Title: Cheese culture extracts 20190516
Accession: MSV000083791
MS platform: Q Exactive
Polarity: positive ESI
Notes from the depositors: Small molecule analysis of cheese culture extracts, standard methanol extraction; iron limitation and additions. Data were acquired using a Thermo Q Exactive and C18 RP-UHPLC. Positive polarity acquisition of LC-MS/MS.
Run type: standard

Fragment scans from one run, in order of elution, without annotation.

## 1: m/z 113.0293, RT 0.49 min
peak_mz,Intensity
53.940,276
57.070,25
67.055,35
70.995,28
71.930,741
71.940,99
72.003,57
72.937,119
80.050,40
86.019,37
86.973,18
90.948,76
95.013,24
95.049,22
96.081,35
107.950,24
108.958,20
113.029,1000

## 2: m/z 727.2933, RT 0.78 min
peak_mz,Intensity
98.976,46
116.987,38
134.997,47
181.030,43
199.040,71
226.052,66
228.942,32
236.070,35
244.063,65
281.093,208
282.076,35
298.072,75
299.103,169
323.105,80
341.113,198
383.124,1000
401.136,356
424.152,96

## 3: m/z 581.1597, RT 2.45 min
peak_mz,Intensity
200.061,14
215.122,226
241.101,17
245.078,121
247.094,93
257.095,26
279.064,13
291.084,1000
293.100,46
323.056,605
581.159,105

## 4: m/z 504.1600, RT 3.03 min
peak_mz,Intensity
101.890,25
124.037,31
128.014,329
130.066,75
144.081,33
172.076,54
190.087,54
197.072,205
210.056,517
212.068,299
214.033,56
251.083,156
315.081,1000
317.093,376
386.151,37
403.113,118
440.162,56
504.160,564

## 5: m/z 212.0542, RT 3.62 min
peak_mz,Intensity
57.034,131
58.037,6
73.011,40
74.014,12
75.007,209
91.021,17
92.025,6
93.017,185
120.045,160
121.047,6
122.049,16
122.059,6
126.098,5
212.053,1000

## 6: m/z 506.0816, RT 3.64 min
peak_mz,Intensity
247.977,22
265.989,170
273.027,11
283.999,327
291.038,120
303.038,59
319.015,1000
337.026,496
360.042,14
435.045,69
460.093,31
506.082,397

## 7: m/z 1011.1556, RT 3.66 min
peak_mz,Intensity
65.945,14
70.923,14
167.892,19
179.987,18
216.081,16
265.989,56
284.000,142
291.038,105
319.015,987
337.026,600
360.043,38
435.046,106
460.096,24
506.082,1000
674.393,21

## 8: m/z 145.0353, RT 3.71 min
peak_mz,Intensity
62.930,18
78.997,10
84.960,46
97.008,73
102.970,13
104.008,16
120.024,11
120.981,11
121.966,103
122.019,1000
135.008,14
140.030,12
145.035,121

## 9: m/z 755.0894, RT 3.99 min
peak_mz,Intensity
109.874,44
132.872,45
178.050,62
238.071,1000
249.984,61
250.984,53
277.984,53
325.950,244
343.962,55
368.992,112
412.985,92
514.031,175
518.028,115

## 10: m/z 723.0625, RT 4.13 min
peak_mz,Intensity
137.023,83
178.050,73
224.056,815
250.988,65
276.967,58
294.981,79
317.996,53
325.951,1000
343.961,151
346.998,59
350.983,74
368.994,537
387.002,84
412.984,157
454.009,143
482.006,111
500.016,384
587.048,219

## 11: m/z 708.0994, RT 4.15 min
peak_mz,Intensity
162.055,552
192.981,166
210.992,628
224.056,793
236.023,240
250.003,305
254.034,247
268.013,649
280.013,1000
286.024,288
298.024,744
303.029,148
347.007,449
354.030,212
365.019,173
372.041,269
398.016,294
416.031,311

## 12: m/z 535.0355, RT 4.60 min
peak_mz,Intensity
92.890,38
142.069,127
144.084,105
188.074,1000
201.962,50
237.062,40
283.236,47
293.958,160
294.944,63
301.980,273
302.989,831
319.992,96
322.651,46
347.970,122
348.977,395
535.035,172

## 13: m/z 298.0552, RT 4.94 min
peak_mz,Intensity
70.995,57
72.991,51
114.037,36
117.037,31
142.032,97
143.035,58
144.028,75
145.032,47
162.074,49
173.071,35
174.075,96
178.016,46
179.019,49
190.032,241
191.036,667
192.027,218
193.031,529
298.056,1000

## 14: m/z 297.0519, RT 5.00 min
peak_mz,Intensity
70.995,53
84.960,65
114.037,48
116.033,45
142.032,158
144.028,140
161.071,62
173.071,126
178.016,67
190.032,876
191.035,93
192.027,779
194.949,38
204.933,60
226.016,37
232.928,251
250.939,279
297.053,1000

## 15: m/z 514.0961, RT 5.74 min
peak_mz,Intensity
110.060,37
173.072,39
188.074,52
190.032,792
191.040,130
206.051,169
207.059,32
208.044,33
222.004,37
224.022,37
262.077,122
263.086,80
281.044,35
293.042,53
309.019,54
327.030,1000
397.072,50
514.097,99

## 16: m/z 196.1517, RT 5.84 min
peak_mz,Intensity
61.011,41
72.937,123
79.021,91
81.000,58
81.070,172
90.948,54
91.057,1000
93.037,104
95.016,58
105.073,164
107.052,211
109.068,38
113.964,655
114.074,111
131.974,622
154.990,156
173.136,498
196.152,111

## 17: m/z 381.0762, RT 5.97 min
peak_mz,Intensity
51.003,8
70.996,12
116.016,13
120.045,25
137.024,16
142.032,49
158.064,11
161.862,13
190.032,293
202.035,103
216.051,158
228.051,513
231.060,12
245.078,22
262.039,268
381.076,1000

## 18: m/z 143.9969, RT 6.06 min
peak_mz,Intensity
56.965,77
70.013,24
79.018,188
80.016,35
84.960,1000
88.023,161
91.028,30
97.028,26
100.033,30
102.970,358
116.002,17
116.972,34
120.965,64
120.981,270
125.986,26
134.013,59
138.991,60
143.997,82

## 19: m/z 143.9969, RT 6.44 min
peak_mz,Intensity
56.965,108
70.013,30
79.018,388
80.016,55
80.021,14
84.960,1000
88.023,341
89.021,35
91.028,52
100.033,55
102.970,347
116.972,35
120.965,61
120.981,304
125.987,41
134.013,56
138.992,62
143.997,95

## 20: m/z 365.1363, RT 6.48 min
peak_mz,Intensity
185.042,145
203.053,262
258.242,17
365.140,1000

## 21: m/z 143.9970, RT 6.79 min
peak_mz,Intensity
56.965,99
70.013,46
79.018,479
80.016,54
84.960,1000
88.023,400
89.021,43
91.028,103
100.033,69
102.970,323
116.972,63
120.965,70
120.981,258
121.028,27
125.987,28
134.013,74
138.992,49
143.997,101

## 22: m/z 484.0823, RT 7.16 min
peak_mz,Intensity
70.995,25
73.011,417
96.081,61
126.038,38
160.025,39
190.032,1000
191.040,28
222.004,50
224.020,53
231.059,38
233.075,65
248.007,27
279.062,259
306.049,39
367.058,126
379.057,76
394.067,26
484.083,260

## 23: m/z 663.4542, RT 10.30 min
peak_mz,Intensity
53.966,21
56.959,22
57.070,325
62.024,24
72.990,23
113.051,28
153.906,24
159.005,27
187.144,28
231.911,24
266.168,28
327.079,330
383.141,537
389.197,32
439.204,774
495.267,1000
551.329,387
607.391,210
